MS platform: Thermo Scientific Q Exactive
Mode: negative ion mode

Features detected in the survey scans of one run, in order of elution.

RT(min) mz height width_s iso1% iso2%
6.43 149.046 3.4e4 33 - -
6.43 148.044 3.1e4 2 - -
6.44 99.926 2.2e5 19 - -
6.44 184.919 1.3e5 14 - -
6.44 133.051 1.3e5 11 - -
6.44 259.119 1.2e5 171 - -
6.44 215.092 1.1e5 48 - -
6.44 203.092 6.4e4 83 - -
6.44 105.039 5.7e4 6 - -
6.44 269.889 5.4e4 11 - -
6.44 243.124 5.1e4 89 - -
6.44 164.035 4.3e4 30 - -
6.44 204.968 3.9e4 15 - -
6.44 179.056 3.4e4 15 - -
6.44 272.086 3.1e4 14 - -
6.44 240.876 3.0e4 11 - -
6.45 105.955 2.7e5 51 - -
6.45 157.871 1.5e5 12 - -
6.45 148.950 7.3e4 26 - -
6.45 203.930 4.7e4 17 - -
6.45 119.077 3.7e4 22 - -
6.45 271.119 3.0e4 4 - -
6.46 232.975 8.0e4 23 - -
6.46 145.118 5.1e4 5 - -
6.46 122.025 5.0e4 7 - -
6.46 269.212 4.1e4 69 - -
6.46 119.077 3.7e4 5 - -
6.46 248.973 3.6e4 50 - -
6.46 163.061 3.0e4 15 - -
6.47 138.860 1.8e5 14 - -
6.47 159.869 1.2e5 10 - -
6.47 179.919 1.1e5 29 - -
6.47 181.917 5.5e4 22 - -
6.47 102.020 4.4e4 14 - -
6.47 268.041 3.3e4 10 - -
6.47 315.145 3.0e4 33 - -
6.48 157.872 2.8e5 13 - -
6.48 236.971 1.1e5 27 - -
6.48 303.145 3.1e4 162 - -
6.49 143.915 1.9e5 18 - -
6.49 123.857 9.2e4 8 - -
6.49 183.898 5.1e4 59 - -
6.49 141.894 5.0e4 20 - -
6.50 106.041 5.8e4 11 - -
6.50 134.815 5.4e4 9 - -
6.50 83.001 5.3e4 14 - -
6.50 310.935 4.3e4 20 - -
6.50 163.908 3.3e4 13 - -
6.51 124.007 6.5e4 7 - -
6.51 152.986 6.0e4 8 - -
6.51 246.005 3.1e4 5 - -
6.52 186.038 1.9e5 22 - -
6.52 137.905 8.7e4 12 - -
6.52 139.904 3.2e4 10 - -
6.53 201.113 6.1e4 11 - -
6.53 181.014 5.7e4 8 - -
6.53 104.069 3.0e4 19 - -
6.57 202.072 4.5e4 6 - -
6.57 134.895 3.3e4 21 - -
6.58 227.937 1.0e5 5 - -
6.58 229.108 3.2e4 42 - -
6.59 189.013 1.4e5 19 - -
6.59 166.996 4.2e4 7 - -
6.59 105.019 3.9e4 19 - -
6.59 144.030 3.3e4 14 - -
6.60 128.940 5.6e4 73 - -
6.60 96.046 5.6e4 5 - -
6.60 184.025 4.4e4 5 - -
6.61 140.036 7.3e4 6 - -
6.61 182.009 4.8e4 10 - -
6.62 83.049 5.6e4 73 - -
6.63 106.041 5.2e4 5 - -
6.65 187.097 2.1e5 10 - -
6.65 83.001 5.5e4 32 - -
6.65 145.971 4.0e4 39 - -
6.65 154.942 3.0e4 17 - -
6.67 122.033 1.9e5 143 - -
6.67 86.025 5.8e4 16 - -
6.67 122.025 4.7e4 10 - -
6.67 144.975 3.6e4 24 - -
6.69 166.023 3.7e4 17 - -
6.70 78.919 3.4e4 47 - -
6.71 219.087 6.2e4 33 - -
6.72 173.082 9.5e4 44 - -
6.73 71.014 2.4e5 8 - -
6.73 348.087 3.9e4 7 - -
6.73 105.039 3.9e4 8 - -
6.75 171.006 3.7e4 17 - -
6.75 154.942 3.4e4 15 - -
6.76 140.964 3.6e5 7 - -
6.76 105.961 4.6e4 125 - -
6.77 182.922 9.2e4 41 - -
6.77 398.120 7.0e4 16 - -
6.77 159.939 5.0e4 21 - -
6.78 165.019 3.6e5 22 - -
6.78 143.035 4.3e4 100 - -
6.79 140.962 8.9e4 2 - -
6.80 160.935 1.4e5 26 - -
6.80 201.077 8.6e4 56 - -
6.80 233.103 6.5e4 172 - -
6.80 237.084 4.3e4 10 - -
6.81 186.104 1.7e5 208 22 -
6.81 139.903 3.0e4 36 - -
6.82 205.072 1.1e5 49 - -
6.83 187.061 8.9e4 54 - -
6.83 231.087 6.5e4 172 - -
6.83 132.086 6.0e4 17 - -
6.83 196.073 3.3e4 56 - -
6.83 175.092 6.4e4 17 - -
6.84 135.019 9.6e4 16 - -
6.85 187.109 5.5e4 2 - -
6.85 103.025 3.9e4 96 - -
6.85 186.088 3.7e4 18 - -
6.85 80.917 3.7e4 39 - -
6.86 104.021 2.8e5 107 - -
6.86 256.091 1.1e5 17 - -
6.86 278.073 3.5e4 19 - -
6.87 133.064 1.0e5 8 - -
6.87 132.966 9.9e4 9 - -
6.87 122.025 5.0e4 16 - -
6.87 168.013 4.1e4 67 - -
6.88 189.077 5.1e4 80 - -
6.88 161.885 3.5e4 11 - -
6.89 134.867 9.2e4 7 - -
6.89 178.815 9.0e4 54 - -
6.89 355.056 3.2e4 7 - -
6.90 273.053 1.4e5 7 - -
6.90 207.081 8.1e4 8 - -
6.90 217.072 4.4e4 12 - -
6.90 134.915 3.4e4 36 - -
6.90 164.984 3.2e4 106 - -
6.91 187.109 5.1e4 8 - -
6.92 140.963 3.4e5 6 - -
6.92 113.989 3.1e4 91 - -
6.94 140.964 3.2e5 2 - -
6.95 236.879 1.3e5 75 - -
6.95 238.877 1.2e5 77 - -
6.95 297.243 4.7e4 132 - -
6.97 152.919 8.4e4 63 - -
6.98 152.002 6.1e4 10 - -
6.98 248.819 3.5e4 45 - -
6.99 150.921 2.0e5 55 - -
6.99 245.845 1.5e5 48 - -
6.99 250.818 3.4e4 16 - -
7.00 176.817 7.3e4 48 - -
7.00 126.903 5.3e4 49 - -
7.02 119.976 8.2e4 21 - -
7.04 320.092 2.1e5 12 12 -
7.04 247.843 1.5e5 46 - -
7.05 296.052 9.6e4 14 - -
7.05 122.061 4.0e4 101 - -
7.05 318.034 3.1e4 15 - -
7.06 122.025 4.8e4 7 - -
7.06 170.046 3.4e4 12 - -
7.08 141.071 2.6e5 3 - -
7.09 347.103 2.3e5 13 13 -
7.09 83.001 5.4e4 46 - -
7.10 144.067 8.3e4 8 - -
7.12 404.105 4.6e4 15 - -
7.13 206.942 4.4e4 66 - -
7.14 341.109 2.5e5 17 13 -
7.14 159.030 3.2e4 58 - -
7.15 240.081 5.1e4 16 - -
7.15 483.133 4.4e4 13 - -
7.17 180.059 6.0e4 15 - -
7.18 99.009 2.0e5 8 - -
7.18 122.025 1.1e5 7 - -
7.18 172.961 4.1e4 72 - -
7.19 129.019 2.8e5 52 - -
7.19 193.035 2.3e5 13 - -
7.19 228.799 5.2e4 49 - -
7.19 242.052 3.2e4 18 - -
7.19 153.031 3.0e4 27 - -
7.21 161.885 3.0e4 8 - -
7.22 212.093 9.9e4 10 - -
7.24 123.858 1.4e5 44 - -
7.25 122.025 1.3e5 4 - -
7.28 161.045 3.3e5 49 - -
7.28 166.014 2.3e5 34 - -
7.28 784.149 3.5e4 9 - -
7.29 140.963 2.5e5 5 - -
7.30 299.202 3.0e4 102 - -
7.30 312.172 2.9e4 110 - -
7.31 159.869 9.1e4 45 - -
7.32 165.038 1.5e5 106 - -
7.33 243.010 1.4e5 209 - -
7.34 226.801 1.5e5 54 - -
7.35 123.947 1.4e5 6 - -
7.35 169.850 1.3e5 135 - -
7.39 171.848 4.4e4 124 - -
7.40 225.796 3.6e5 42 - -
7.41 218.828 3.5e4 56 - -
7.42 167.851 9.2e4 131 - -
7.42 182.009 3.0e4 29 - -
7.43 216.830 1.3e5 44 - -
7.43 227.794 8.2e4 39 - -
7.43 249.840 5.3e4 43 - -
7.44 125.946 1.0e5 11 - -
7.46 123.946 1.5e5 8 - -
7.46 124.906 1.4e5 135 - -
7.46 125.945 1.1e5 15 - -
7.47 290.023 7.3e4 9 - -
7.47 123.989 6.3e4 177 - -
7.47 359.045 5.6e4 8 - -
7.48 231.023 1.0e5 10 - -
7.48 315.081 6.1e4 7 - -
7.48 273.992 4.8e4 18 - -
7.48 355.995 3.0e4 21 - -
7.49 140.963 3.7e5 8 - -
7.49 250.031 2.3e5 18 10 -
7.49 123.858 1.5e5 13 - -
7.49 337.063 7.2e4 8 - -
7.49 332.034 4.9e4 19 - -
7.49 147.043 3.1e4 9 - -
7.49 153.017 3.0e4 118 - -
7.50 134.866 3.1e5 11 - -
7.50 132.965 1.6e5 2 - -
7.50 125.854 1.1e5 3 - -
7.50 288.120 4.5e4 11 - -
7.50 281.249 3.9e4 109 - -
7.50 253.005 3.4e4 16 - -
7.51 228.049 1.7e5 12 - -
7.51 87.045 9.3e4 78 - -
7.53 206.058 4.0e4 7 - -
7.53 497.093 3.5e4 12 - -
7.53 366.990 3.3e4 27 - -
7.54 133.064 1.7e5 4 - -
7.54 145.990 8.1e4 9 - -
7.54 413.123 5.4e4 9 - -
7.54 83.049 4.6e4 19 - -
7.54 519.075 3.7e4 8 - -
7.54 151.051 3.0e4 40 - -
7.55 125.855 1.0e5 5 - -
7.55 122.025 9.3e4 6 - -
7.55 305.905 3.8e4 11 - -
7.56 132.965 2.4e5 5 - -
7.56 173.057 4.6e4 9 - -
7.57 164.042 6.9e4 96 - -
7.58 123.946 1.1e5 4 - -
7.58 125.945 8.8e4 5 - -
7.59 133.063 3.3e5 4 - -
7.59 261.134 3.1e4 203 - -
7.61 72.993 1.1e5 20 - -
7.61 372.022 4.7e4 27 - -
7.62 140.964 3.1e5 3 - -
7.62 71.014 1.9e5 20 - -
7.62 304.061 4.2e4 18 - -
7.62 307.074 3.3e4 22 - -
7.62 344.032 3.0e4 16 - -
7.63 321.087 1.0e5 23 - -
7.63 272.089 9.6e4 16 - -
7.63 159.011 8.4e4 9 - -
7.63 122.025 8.4e4 28 - -
7.63 236.988 3.3e4 14 - -
7.64 79.957 1.0e5 40 - -
7.64 432.043 4.9e4 18 - -
7.64 217.992 3.6e4 12 - -
7.64 333.156 3.1e4 147 - -
7.66 279.035 3.7e4 15 - -
7.67 125.950 3.7e4 18 - -
7.68 133.063 3.0e5 8 - -
7.68 350.040 1.4e5 22 13 -
7.68 125.854 7.3e4 10 - -
7.68 410.061 6.7e4 14 - -
7.68 413.170 4.7e4 14 - -
7.68 353.149 3.2e4 27 - -
7.69 125.945 8.5e4 5 - -
7.70 141.071 3.6e5 11 - -
7.70 133.064 3.6e5 6 - -
7.71 95.952 8.4e4 24 - -
7.71 305.906 3.1e4 20 - -
7.73 140.963 3.4e5 3 - -
7.74 100.004 6.5e4 87 - -
7.74 156.998 6.3e4 120 - -
7.74 111.947 3.8e4 30 - -
7.74 410.563 3.7e4 10 - -
7.75 123.858 1.1e5 8 - -
7.77 88.040 1.2e5 36 - -
7.77 133.033 4.5e4 32 - -
7.77 249.966 3.4e4 20 - -
7.81 133.064 1.7e5 6 - -
7.82 141.071 3.5e5 4 - -
7.83 123.946 1.1e5 10 - -
7.83 125.945 8.8e4 8 - -
7.83 247.971 7.4e4 20 - -
7.86 140.964 3.5e5 8 - -
7.86 123.858 1.1e5 8 - -
7.90 144.975 3.2e4 70 - -
7.91 236.015 3.9e4 22 - -
7.94 241.108 3.2e4 121 - -
7.95 160.061 2.5e5 13 7 -
7.96 140.963 2.6e5 5 - -
7.96 142.051 3.2e4 49 - -
7.97 179.038 2.3e5 50 - -
7.97 112.041 9.3e4 79 - -
7.99 188.939 3.4e4 46 - -
8.00 141.070 3.5e5 6 - -
8.02 121.032 6.5e4 13 - -
8.02 270.942 5.8e4 46 - -
8.04 204.971 1.5e5 51 - -
8.04 125.855 8.0e4 8 - -
8.04 83.001 4.8e4 8 - -
8.04 394.135 3.2e4 8 - -
8.06 83.050 4.8e4 19 - -
8.09 228.932 6.7e4 46 - -
8.10 310.935 3.5e4 44 - -
8.10 176.984 3.3e4 56 - -
8.10 211.134 3.1e4 71 - -
8.14 181.135 4.9e4 110 - -
8.14 301.166 3.0e4 89 - -
8.15 162.960 8.0e4 50 - -
8.15 345.016 3.2e4 67 - -
8.16 141.070 3.1e5 4 - -
8.16 203.930 3.3e4 45 - -
8.18 123.858 1.3e5 10 - -
8.18 125.854 9.7e4 10 - -
8.18 83.001 5.7e4 22 - -
8.18 84.022 3.2e4 93 - -
8.18 118.994 3.1e4 46 - -
8.20 140.964 2.9e5 4 - -
8.20 242.176 7.6e4 131 - -
8.20 294.904 3.2e4 49 - -
8.21 277.129 6.8e4 115 - -
8.21 291.145 5.8e4 59 - -
8.21 175.036 4.9e4 7 - -
8.21 217.108 3.6e4 26 - -
8.23 123.858 1.2e5 4 - -
8.23 125.855 9.4e4 4 - -
8.23 83.001 5.6e4 7 - -
8.23 132.966 5.3e4 4 - -
8.23 124.899 4.7e4 45 - -
8.25 275.114 3.2e4 59 - -
8.26 84.028 1.5e5 186 - -
8.26 123.946 1.3e5 6 - -
8.26 125.945 1.0e5 10 - -
8.26 122.025 6.2e4 13 - -
8.26 83.049 6.0e4 8 - -
8.26 217.108 4.3e4 8 - -
8.28 403.556 1.2e5 6 29 -
8.28 413.124 8.2e4 5 - -
8.28 206.058 6.2e4 5 - -
8.28 245.103 5.4e4 168 - -
8.28 219.563 4.7e4 5 - -
8.28 173.118 3.2e4 86 - -
8.29 606.074 1.3e5 9 - -
8.29 247.119 3.0e4 174 - -
8.32 382.550 1.6e5 6 - -
8.32 304.115 7.2e4 8 - -
8.32 302.534 4.6e4 10 - -
8.32 383.052 2.9e4 8 - -
8.34 123.858 1.4e5 8 - -
8.34 125.854 1.1e5 8 - -
8.34 83.001 6.0e4 12 - -
8.34 335.065 4.1e4 9 - -
8.35 169.051 3.0e4 31 - -
8.36 224.803 3.4e5 68 - -
8.36 122.025 6.1e4 5 - -
8.36 182.920 4.4e4 35 - -
8.37 133.064 3.6e4 11 - -
8.39 226.801 1.7e5 55 - -
8.40 136.863 3.7e5 64 - -
8.40 225.796 2.6e5 58 - -
8.40 200.945 2.6e5 8 - -
8.40 178.963 2.0e5 7 - -
8.40 118.942 1.1e5 7 - -
8.40 260.873 8.1e4 5 - -
8.40 178.815 5.6e4 53 - -
8.40 322.941 3.4e4 13 - -
8.40 224.906 3.4e4 8 - -
8.40 276.931 3.3e4 10 - -
8.41 216.909 1.2e5 4 - -
8.41 136.862 1.2e5 63 - -
8.41 282.948 9.3e4 11 - -
8.41 98.964 7.9e4 7 - -
8.41 97.960 6.9e4 7 - -
8.41 238.891 6.1e4 5 - -
8.41 159.887 5.9e4 31 - -
8.41 194.928 5.9e4 4 - -
8.41 249.841 5.0e4 52 - -
8.41 181.938 3.0e4 10 - -
8.41 342.876 3.0e4 4 - -
8.42 240.938 3.8e4 12 - -
8.45 141.036 3.0e4 9 - -
8.46 245.845 1.4e5 57 - -
8.47 138.860 7.0e4 62 - -
8.47 189.052 4.2e4 5 - -
8.48 123.946 1.3e5 5 - -
8.48 125.945 1.0e5 5 - -
8.48 184.919 3.9e4 14 - -
8.48 121.073 3.1e4 47 - -
8.49 78.959 1.8e5 14 - -
8.49 247.843 1.4e5 57 - -
8.49 83.049 5.1e4 38 - -
8.50 124.984 4.3e4 106 - -
8.51 110.985 2.3e5 11 - -
8.51 122.033 1.8e5 10 9 -
8.52 217.836 1.8e5 135 - -
8.52 283.029 3.5e4 63 - -
8.54 123.858 1.3e5 10 - -
8.54 125.855 1.0e5 13 - -
